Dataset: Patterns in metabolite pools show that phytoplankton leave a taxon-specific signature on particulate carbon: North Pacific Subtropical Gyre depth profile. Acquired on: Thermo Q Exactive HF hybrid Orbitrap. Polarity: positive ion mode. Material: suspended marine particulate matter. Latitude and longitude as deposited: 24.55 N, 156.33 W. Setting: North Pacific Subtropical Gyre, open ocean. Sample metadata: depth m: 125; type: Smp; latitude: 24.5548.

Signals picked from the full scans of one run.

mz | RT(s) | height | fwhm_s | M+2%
96.081 | 6 | 1.1e5 | 30 | -
155.082 | 6 | 1.1e5 | 29 | -
163.072 | 6 | 1.0e5 | 29 | -
142.061 | 6 | 8.5e4 | 17 | -
168.077 | 6 | 7.6e4 | 29 | -
133.927 | 6 | 4.0e4 | 6 | -
171.077 | 6 | 3.8e4 | 29 | -
115.123 | 6 | 3.8e4 | 30 | -
183.088 | 6 | 3.8e4 | 29 | -
141.077 | 6 | 3.7e4 | 20 | -
231.116 | 6 | 2.9e4 | 2 | -
224.151 | 6 | 2.6e4 | 3 | -
198.124 | 6 | 2.6e4 | 28 | -
236.072 | 7 | 8.1e4 | 26 | -
123.044 | 7 | 5.0e4 | 30 | -
206.140 | 7 | 4.0e4 | 29 | -
196.108 | 7 | 2.5e4 | 4 | -
100.040 | 7 | 2.9e5 | 30 | -
100.051 | 7 | 1.2e5 | 16 | -
174.124 | 7 | 7.2e4 | 29 | -
175.072 | 7 | 5.0e4 | 29 | -
148.061 | 7 | 3.8e4 | 29 | -
144.066 | 7 | 2.6e4 | 9 | -
161.056 | 8 | 4.4e4 | 29 | -
136.062 | 8 | 1.0e5 | 6 | -
92.058 | 8 | 3.1e4 | 9 | -
114.055 | 8 | 8.4e4 | 30 | -
146.961 | 8 | 3.2e4 | 28 | -
172.957 | 9 | 2.7e5 | 29 | -
108.045 | 9 | 5.2e4 | 13 | -
101.060 | 9 | 1.8e5 | 16 | -
160.108 | 9 | 8.6e4 | 29 | -
117.103 | 9 | 6.7e4 | 29 | -
111.081 | 9 | 1.8e5 | 14 | -
145.061 | 9 | 1.3e5 | 29 | -
159.077 | 9 | 7.3e4 | 29 | -
109.065 | 9 | 5.6e4 | 21 | -
162.969 | 9 | 4.5e4 | 11 | -
135.044 | 9 | 4.2e4 | 17 | -
109.029 | 9 | 3.7e4 | 12 | -
